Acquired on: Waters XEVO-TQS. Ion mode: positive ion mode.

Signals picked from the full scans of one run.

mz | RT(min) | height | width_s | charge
733.608 | 0.29 | 2.4e7 | 5 | -
752.810 | 0.34 | 6.9e7 | 19 | -
751.274 | 0.34 | 4.3e7 | 17 | -
753.386 | 0.34 | 3.4e7 | 14 | -
752.298 | 0.36 | 9.9e7 | 19 | -
832.498 | 0.36 | 2.4e7 | 8 | -
751.978 | 0.44 | 1.3e8 | 19 | -
751.786 | 0.44 | 1.3e8 | 19 | -
751.914 | 0.44 | 1.3e8 | 19 | -
752.042 | 0.44 | 1.3e8 | 19 | -
751.722 | 0.44 | 1.3e8 | 19 | -
751.850 | 0.44 | 1.3e8 | 19 | -
751.658 | 0.44 | 1.3e8 | 19 | -
752.106 | 0.44 | 1.2e8 | 19 | -
751.594 | 0.44 | 1.2e8 | 19 | -
752.170 | 0.44 | 1.2e8 | 19 | -
751.530 | 0.44 | 1.1e8 | 19 | -
752.234 | 0.44 | 1.1e8 | 19 | -
751.466 | 0.44 | 9.6e7 | 21 | -
752.362 | 0.44 | 9.1e7 | 19 | -
752.426 | 0.44 | 8.6e7 | 19 | -
752.490 | 0.44 | 7.8e7 | 18 | -
752.938 | 0.44 | 6.6e7 | 18 | -
752.554 | 0.44 | 6.5e7 | 19 | -
752.874 | 0.44 | 6.4e7 | 17 | -
753.002 | 0.44 | 6.4e7 | 17 | -
752.746 | 0.44 | 6.4e7 | 18 | -
752.682 | 0.44 | 6.2e7 | 19 | -
752.618 | 0.44 | 6.2e7 | 19 | -
753.066 | 0.44 | 5.9e7 | 19 | -
753.130 | 0.44 | 5.7e7 | 19 | -
753.194 | 0.44 | 4.9e7 | 19 | -
753.258 | 0.44 | 4.7e7 | 16 | -
753.322 | 0.44 | 4.5e7 | 16 | -
753.450 | 0.44 | 2.8e7 | 11 | -
515.850 | 0.46 | 3.3e7 | 16 | -
459.775 | 0.48 | 2.9e7 | 16 | -
388.144 | 0.48 | 2.8e7 | 17 | -
326.369 | 0.50 | 3.0e7 | 15 | -
388.208 | 0.50 | 3.0e7 | 15 | -
326.433 | 0.50 | 3.0e7 | 30 | -
388.080 | 0.50 | 2.8e7 | 11 | -
388.272 | 0.50 | 2.6e7 | 13 | -
388.336 | 0.50 | 2.6e7 | 18 | -
240.266 | 0.51 | 4.2e7 | 32 | -
239.946 | 0.51 | 3.9e7 | 27 | -
240.138 | 0.51 | 3.8e7 | 32 | -
240.202 | 0.51 | 3.7e7 | 37 | -
240.074 | 0.51 | 3.6e7 | 31 | -
240.330 | 0.51 | 3.6e7 | 37 | -
240.010 | 0.51 | 3.6e7 | 29 | -
239.882 | 0.51 | 3.5e7 | 26 | -
240.394 | 0.51 | 3.4e7 | 27 | -
239.818 | 0.51 | 3.1e7 | 14 | -
240.458 | 0.53 | 3.3e7 | 13 | -
240.522 | 0.53 | 2.9e7 | 8 | -
115.808 | 0.57 | 3.5e7 | 5 | -
115.936 | 0.57 | 3.4e7 | 5 | -
116.064 | 0.59 | 4.1e7 | 6 | -
116.000 | 0.59 | 3.8e7 | 5 | -
116.256 | 0.59 | 3.6e7 | 5 | -
116.192 | 0.59 | 3.5e7 | 6 | -
115.872 | 0.59 | 3.3e7 | 5 | -
116.128 | 0.59 | 3.3e7 | 6 | -
115.680 | 0.59 | 3.0e7 | 5 | -
115.744 | 0.59 | 2.9e7 | 5 | -
183.288 | 0.63 | 2.6e7 | 9 | -
686.819 | 0.65 | 2.3e7 | 35 | -
712.358 | 0.67 | 2.4e7 | 11 | -
757.355 | 0.74 | 3.7e7 | 67 | -
714.854 | 0.74 | 3.5e7 | 18 | -
714.982 | 0.76 | 3.6e7 | 14 | -
715.046 | 0.76 | 3.6e7 | 15 | -
714.598 | 0.76 | 3.4e7 | 16 | -
714.470 | 0.76 | 3.2e7 | 10 | -
714.534 | 0.76 | 3.2e7 | 13 | -
715.174 | 0.76 | 3.2e7 | 10 | -
714.790 | 0.78 | 4.2e7 | 15 | -
714.662 | 0.78 | 3.8e7 | 13 | -
714.918 | 0.78 | 3.7e7 | 18 | -
714.726 | 0.78 | 3.6e7 | 17 | -
715.110 | 0.78 | 3.3e7 | 14 | -
714.406 | 0.78 | 3.1e7 | 6 | -
715.238 | 0.78 | 2.9e7 | 8 | -
760.683 | 0.89 | 2.9e7 | 37 | -
761.003 | 0.89 | 2.9e7 | 32 | -
760.555 | 0.91 | 2.9e7 | 39 | -
834.226 | 0.93 | 3.8e7 | 39 | -
834.354 | 0.93 | 3.5e7 | 48 | -
835.122 | 0.93 | 2.4e7 | 17 | -
733.928 | 0.97 | 2.6e7 | 19 | -
833.650 | 0.99 | 5.1e7 | 41 | -
760.491 | 0.99 | 3.1e7 | 39 | -
760.875 | 0.99 | 2.9e7 | 34 | -
485.764 | 0.99 | 2.7e7 | 31 | -
833.970 | 1.01 | 4.9e7 | 38 | -
760.427 | 1.01 | 3.5e7 | 43 | -
834.610 | 1.01 | 2.8e7 | 25 | -
834.930 | 1.01 | 2.7e7 | 23 | -
831.346 | 1.03 | 2.9e7 | 30 | -
834.738 | 1.03 | 2.8e7 | 25 | -
761.067 | 1.03 | 2.5e7 | 30 | -
761.195 | 1.03 | 2.3e7 | 21 | -
834.290 | 1.05 | 3.7e7 | 38 | -
834.866 | 1.05 | 2.9e7 | 25 | -
834.994 | 1.05 | 2.9e7 | 22 | -
834.674 | 1.05 | 2.9e7 | 25 | -
760.939 | 1.05 | 2.8e7 | 31 | -
694.372 | 1.05 | 2.5e7 | 26 | -
834.418 | 1.07 | 3.6e7 | 34 | -
834.482 | 1.07 | 3.3e7 | 32 | -
694.308 | 1.07 | 3.1e7 | 42 | -
686.563 | 1.07 | 2.5e7 | 39 | -
694.436 | 1.07 | 2.4e7 | 14 | -
835.186 | 1.07 | 2.3e7 | 9 | -
834.546 | 1.10 | 3.0e7 | 25 | -
760.619 | 1.10 | 2.8e7 | 33 | -
835.058 | 1.10 | 2.6e7 | 21 | -
834.802 | 1.12 | 2.8e7 | 24 | -
760.811 | 1.12 | 2.7e7 | 39 | -
733.864 | 1.14 | 2.8e7 | 25 | -
761.131 | 1.14 | 2.4e7 | 7 | -
686.691 | 1.14 | 2.4e7 | 19 | -
609.369 | 1.14 | 2.4e7 | 9 | -
712.422 | 1.14 | 2.3e7 | 14 | -
686.755 | 1.16 | 2.5e7 | 14 | -
612.249 | 1.16 | 2.4e7 | 25 | -
712.358 | 1.18 | 2.8e7 | 30 | -
760.747 | 1.18 | 2.7e7 | 35 | -
612.313 | 1.18 | 2.4e7 | 7 | -
686.947 | 1.20 | 2.3e7 | 10 | -
733.544 | 1.26 | 3.4e7 | 53 | -
733.736 | 1.26 | 3.1e7 | 50 | -
733.608 | 1.26 | 3.1e7 | 51 | -
733.928 | 1.26 | 2.9e7 | 13 | -
733.992 | 1.26 | 2.8e7 | 11 | -
734.056 | 1.26 | 2.4e7 | 9 | -
327.202 | 1.29 | 3.0e7 | 27 | -
327.330 | 1.29 | 2.4e7 | 5 | -
305.628 | 1.29 | 2.3e7 | 11 | -
487.493 | 1.31 | 2.3e7 | 6 | -
487.365 | 1.31 | 2.1e7 | 6 | -
487.429 | 1.31 | 2.0e7 | 5 | -
487.045 | 1.31 | 2.0e7 | 6 | -
487.109 | 1.33 | 2.1e7 | 6 | -
486.917 | 1.33 | 2.0e7 | 7 | -
611.737 | 1.37 | 3.6e7 | 16 | -
760.427 | 1.37 | 3.1e7 | 11 | -
760.619 | 1.37 | 2.7e7 | 9 | -
760.683 | 1.37 | 2.4e7 | 8 | -
612.121 | 1.39 | 3.1e7 | 11 | -
733.672 | 1.39 | 3.0e7 | 55 | -
760.555 | 1.39 | 2.9e7 | 8 | -
760.491 | 1.39 | 2.9e7 | 10 | -
612.057 | 1.39 | 2.9e7 | 14 | -
760.875 | 1.39 | 2.7e7 | 9 | -
733.928 | 1.39 | 2.6e7 | 8 | -
686.691 | 1.39 | 2.5e7 | 7 | -
686.627 | 1.39 | 2.5e7 | 7 | -
834.546 | 1.39 | 2.4e7 | 8 | -
834.738 | 1.39 | 2.4e7 | 8 | -
760.939 | 1.39 | 2.4e7 | 7 | -
687.075 | 1.39 | 2.3e7 | 5 | -
761.003 | 1.39 | 2.3e7 | 8 | -
611.481 | 1.41 | 3.2e7 | 10 | -
611.673 | 1.41 | 3.2e7 | 14 | -
712.358 | 1.41 | 2.9e7 | 14 | -
686.499 | 1.41 | 2.9e7 | 10 | -
686.755 | 1.41 | 2.8e7 | 7 | -
612.313 | 1.41 | 2.8e7 | 7 | -
612.249 | 1.41 | 2.7e7 | 11 | -
834.482 | 1.41 | 2.7e7 | 10 | -
694.372 | 1.41 | 2.6e7 | 15 | -
760.811 | 1.41 | 2.6e7 | 9 | -
686.819 | 1.41 | 2.5e7 | 7 | -
834.610 | 1.41 | 2.4e7 | 7 | -
831.346 | 1.41 | 2.4e7 | 8 | -
834.674 | 1.41 | 2.4e7 | 6 | -
612.377 | 1.41 | 2.3e7 | 7 | -
686.883 | 1.41 | 2.3e7 | 7 | -
687.011 | 1.41 | 2.2e7 | 6 | -
611.225 | 1.43 | 3.6e7 | 15 | -
611.929 | 1.43 | 3.2e7 | 14 | -
611.545 | 1.43 | 3.1e7 | 14 | -
612.185 | 1.43 | 2.9e7 | 10 | -
714.918 | 1.43 | 2.6e7 | 5 | -
714.790 | 1.43 | 2.5e7 | 6 | -
712.422 | 1.43 | 2.4e7 | 5 | -
611.865 | 1.45 | 3.3e7 | 14 | -
714.854 | 1.45 | 2.5e7 | 6 | -
486.532 | 1.50 | 1.3e8 | 8 | -
486.468 | 1.50 | 1.3e8 | 8 | -
486.404 | 1.50 | 1.3e8 | 8 | -
486.340 | 1.50 | 1.3e8 | 8 | -
486.276 | 1.50 | 1.3e8 | 8 | -
486.212 | 1.50 | 1.3e8 | 8 | -
486.148 | 1.50 | 1.3e8 | 8 | -
486.084 | 1.50 | 1.3e8 | 8 | -
486.020 | 1.50 | 1.3e8 | 8 | -
514.698 | 1.50 | 1.3e8 | 7 | -
485.956 | 1.50 | 1.3e8 | 7 | -
514.762 | 1.50 | 1.3e8 | 7 | -
486.596 | 1.50 | 1.3e8 | 7 | -
486.661 | 1.50 | 1.2e8 | 7 | -
514.826 | 1.50 | 1.1e8 | 7 | -
485.892 | 1.50 | 1.1e8 | 8 | -
485.828 | 1.50 | 1.0e8 | 7 | -
458.943 | 1.50 | 1.0e8 | 8 | -
486.724 | 1.50 | 9.9e7 | 7 | -
514.890 | 1.50 | 9.7e7 | 7 | -
515.274 | 1.50 | 9.0e7 | 7 | -
515.082 | 1.50 | 8.7e7 | 7 | -
515.146 | 1.50 | 8.7e7 | 7 | -
515.466 | 1.50 | 8.6e7 | 7 | -
514.954 | 1.50 | 8.6e7 | 7 | -
515.210 | 1.50 | 8.6e7 | 7 | -
515.338 | 1.50 | 8.6e7 | 7 | -
515.530 | 1.50 | 8.5e7 | 7 | -
515.018 | 1.50 | 8.3e7 | 7 | -
486.789 | 1.50 | 8.3e7 | 7 | -
515.594 | 1.50 | 8.0e7 | 7 | -
515.658 | 1.50 | 7.2e7 | 7 | -
486.853 | 1.50 | 6.8e7 | 8 | -
487.237 | 1.50 | 6.5e7 | 6 | -
487.173 | 1.50 | 6.5e7 | 8 | -
487.301 | 1.50 | 6.4e7 | 6 | -
486.981 | 1.50 | 6.4e7 | 6 | -
487.109 | 1.50 | 6.3e7 | 6 | -
487.429 | 1.50 | 6.2e7 | 6 | -
486.917 | 1.50 | 6.1e7 | 6 | -
487.365 | 1.50 | 6.0e7 | 6 | -
459.711 | 1.50 | 6.0e7 | 6 | -
487.493 | 1.50 | 5.9e7 | 6 | -
515.722 | 1.50 | 5.8e7 | 8 | -
487.045 | 1.50 | 5.5e7 | 6 | -
515.786 | 1.50 | 4.6e7 | 6 | -
458.751 | 1.52 | 1.3e8 | 8 | -
458.687 | 1.52 | 1.3e8 | 8 | -
458.815 | 1.52 | 1.3e8 | 7 | -
459.199 | 1.52 | 1.1e8 | 6 | -
513.801 | 1.52 | 1.1e8 | 7 | -
459.007 | 1.52 | 1.1e8 | 6 | -
458.879 | 1.52 | 1.1e8 | 8 | -
459.391 | 1.52 | 1.1e8 | 6 | -
459.455 | 1.52 | 1.0e8 | 6 | -
459.327 | 1.52 | 1.0e8 | 7 | -
459.263 | 1.52 | 1.0e8 | 7 | -
459.071 | 1.52 | 1.0e8 | 8 | -
459.135 | 1.52 | 9.9e7 | 8 | -
459.519 | 1.52 | 9.6e7 | 7 | -
515.402 | 1.52 | 9.3e7 | 7 | -
457.727 | 1.52 | 9.0e7 | 7 | -
459.583 | 1.52 | 8.8e7 | 7 | -
459.647 | 1.52 | 6.8e7 | 8 | -
485.764 | 1.52 | 6.1e7 | 7 | -
487.557 | 1.52 | 6.1e7 | 6 | -
487.621 | 1.52 | 5.4e7 | 6 | -
513.737 | 1.52 | 5.3e7 | 5 | -
459.775 | 1.52 | 4.2e7 | 5 | -
326.433 | 1.54 | 2.9e7 | 29 | -
173.172 | 1.60 | 2.3e7 | 9 | -
326.305 | 1.60 | 2.2e7 | 8 | -
362.602 | 1.62 | 5.5e7 | 14 | -
240.138 | 1.62 | 4.0e7 | 13 | -
240.266 | 1.62 | 3.7e7 | 11 | -
182.391 | 1.62 | 3.7e7 | 22 | -
334.692 | 1.64 | 4.6e7 | 16 | -
240.202 | 1.64 | 4.3e7 | 13 | -
305.628 | 1.64 | 4.2e7 | 17 | -
139.113 | 1.64 | 4.1e7 | 29 | -
240.330 | 1.64 | 3.8e7 | 11 | -
362.666 | 1.64 | 3.7e7 | 11 | -
138.600 | 1.64 | 3.7e7 | 22 | -
240.458 | 1.64 | 3.7e7 | 8 | -
240.074 | 1.64 | 3.7e7 | 11 | -
240.010 | 1.64 | 3.5e7 | 11 | -
239.882 | 1.64 | 3.4e7 | 9 | -
240.394 | 1.64 | 3.3e7 | 11 | -
239.946 | 1.64 | 3.2e7 | 10 | -
239.818 | 1.64 | 3.2e7 | 8 | -
137.704 | 1.64 | 3.1e7 | 9 | -
334.756 | 1.64 | 2.9e7 | 6 | -
305.692 | 1.64 | 2.7e7 | 6 | -
239.754 | 1.64 | 2.3e7 | 5 | -
172.532 | 1.64 | 2.1e7 | 7 | -
183.096 | 1.66 | 1.3e8 | 25 | -
182.584 | 1.66 | 1.2e8 | 22 | -
141.866 | 1.66 | 1.1e8 | 10 | -
141.930 | 1.66 | 1.1e8 | 10 | -
141.994 | 1.66 | 1.0e8 | 11 | -
141.738 | 1.66 | 9.8e7 | 13 | -
142.058 | 1.66 | 9.8e7 | 11 | -
141.674 | 1.66 | 9.7e7 | 11 | -
142.122 | 1.66 | 9.6e7 | 11 | -
141.610 | 1.66 | 9.4e7 | 10 | -
142.186 | 1.66 | 9.1e7 | 10 | -
182.456 | 1.66 | 8.5e7 | 25 | -
141.545 | 1.66 | 8.4e7 | 14 | -
141.481 | 1.66 | 7.7e7 | 11 | -
141.417 | 1.66 | 6.2e7 | 11 | -
142.250 | 1.66 | 5.8e7 | 13 | -
287.831 | 1.66 | 5.5e7 | 8 | -
287.703 | 1.66 | 5.3e7 | 7 | -
287.767 | 1.66 | 5.0e7 | 8 | -
287.639 | 1.66 | 5.0e7 | 8 | -
287.895 | 1.66 | 4.9e7 | 8 | -
287.575 | 1.66 | 4.9e7 | 8 | -
287.511 | 1.66 | 4.8e7 | 7 | -
287.959 | 1.66 | 4.7e7 | 7 | -
287.447 | 1.66 | 4.6e7 | 7 | -
138.921 | 1.66 | 4.5e7 | 26 | -
288.023 | 1.66 | 4.4e7 | 6 | -
139.049 | 1.66 | 4.3e7 | 16 | -
138.728 | 1.66 | 4.1e7 | 29 | -
288.087 | 1.66 | 4.1e7 | 7 | -
287.383 | 1.66 | 4.0e7 | 7 | -
139.177 | 1.66 | 3.8e7 | 29 | -
138.664 | 1.66 | 3.8e7 | 23 | -
137.960 | 1.66 | 3.7e7 | 10 | -
137.768 | 1.66 | 3.5e7 | 10 | -
137.832 | 1.66 | 3.5e7 | 9 | -
138.024 | 1.66 | 3.5e7 | 11 | -
142.314 | 1.66 | 3.5e7 | 8 | -
137.896 | 1.66 | 3.4e7 | 14 | -
138.088 | 1.66 | 3.2e7 | 9 | -
288.151 | 1.66 | 3.1e7 | 6 | -
287.319 | 1.66 | 3.1e7 | 7 | -
137.640 | 1.66 | 3.0e7 | 9 | -
154.926 | 1.66 | 2.9e7 | 6 | -
137.576 | 1.66 | 2.9e7 | 10 | -
138.216 | 1.66 | 2.7e7 | 9 | -
138.472 | 1.66 | 2.6e7 | 9 | -
154.798 | 1.66 | 2.5e7 | 6 | -
155.118 | 1.66 | 2.4e7 | 5 | -
154.990 | 1.66 | 2.4e7 | 5 | -
154.862 | 1.66 | 2.3e7 | 5 | -
155.054 | 1.66 | 2.2e7 | 6 | -
182.968 | 1.68 | 1.3e8 | 24 | -
183.032 | 1.68 | 1.3e8 | 26 | -
182.712 | 1.68 | 1.3e8 | 19 | -
182.904 | 1.68 | 1.3e8 | 24 | -
182.840 | 1.68 | 1.3e8 | 26 | -
182.776 | 1.68 | 1.3e8 | 21 | -
183.160 | 1.68 | 1.3e8 | 22 | -
182.648 | 1.68 | 1.2e8 | 21 | -
183.224 | 1.68 | 1.1e8 | 17 | -
182.520 | 1.68 | 1.0e8 | 24 | -
141.802 | 1.68 | 1.0e8 | 11 | -
183.288 | 1.68 | 8.0e7 | 17 | -
183.352 | 1.68 | 4.6e7 | 26 | -
138.985 | 1.68 | 4.5e7 | 19 | -
138.857 | 1.68 | 4.2e7 | 19 | -
138.792 | 1.68 | 4.2e7 | 18 | -
139.241 | 1.68 | 3.2e7 | 15 | -
138.152 | 1.68 | 3.1e7 | 9 | -
138.536 | 1.68 | 3.0e7 | 15 | -
183.416 | 1.68 | 2.4e7 | 8 | -
137.512 | 1.68 | 2.3e7 | 7 | -
733.800 | 1.69 | 3.1e7 | 32 | -
733.864 | 1.69 | 2.9e7 | 29 | -
734.120 | 1.69 | 2.7e7 | 8 | -
730.152 | 1.71 | 5.0e7 | 50 | -
733.480 | 1.71 | 4.1e7 | 50 | -
733.608 | 1.71 | 3.4e7 | 32 | -
733.672 | 1.71 | 3.3e7 | 31 | -
733.736 | 1.71 | 3.2e7 | 32 | -
733.928 | 1.71 | 2.9e7 | 27 | -
733.992 | 1.71 | 2.9e7 | 15 | -
734.056 | 1.71 | 2.7e7 | 14 | -
834.482 | 1.83 | 3.3e7 | 32 | -
834.226 | 1.85 | 4.1e7 | 43 | -
834.610 | 1.85 | 2.9e7 | 29 | -
834.034 | 1.87 | 4.9e7 | 125 | -
834.098 | 1.87 | 4.8e7 | 57 | -
833.202 | 1.88 | 4.9e7 | 115 | -
831.410 | 1.88 | 4.5e7 | 49 | -
834.674 | 1.88 | 2.9e7 | 30 | -
834.866 | 1.88 | 2.8e7 | 26 | -
834.162 | 1.90 | 4.4e7 | 51 | -
834.290 | 1.90 | 4.0e7 | 43 | -
834.354 | 1.90 | 3.8e7 | 42 | -
834.418 | 1.90 | 3.7e7 | 43 | -
834.546 | 1.90 | 3.1e7 | 29 | -
834.802 | 1.90 | 2.9e7 | 25 | -
834.738 | 1.90 | 2.8e7 | 26 | -
834.994 | 1.90 | 2.8e7 | 24 | -
835.058 | 1.90 | 2.6e7 | 22 | -
835.122 | 1.90 | 2.6e7 | 19 | -
835.186 | 1.90 | 2.4e7 | 13 | -
834.930 | 1.92 | 2.8e7 | 24 | -
761.195 | 1.92 | 2.7e7 | 24 | -
761.323 | 1.92 | 2.4e7 | 15 | -
757.291 | 1.92 | 2.3e7 | 16 | -
172.980 | 1.94 | 3.6e7 | 48 | -
172.660 | 1.94 | 3.3e7 | 35 | -
760.619 | 1.94 | 3.2e7 | 41 | -
514.313 | 1.94 | 3.0e7 | 7 | -
612.889 | 1.94 | 2.3e7 | 11 | -
694.500 | 1.96 | 3.0e7 | 23 | -
172.532 | 1.96 | 2.7e7 | 15 | -
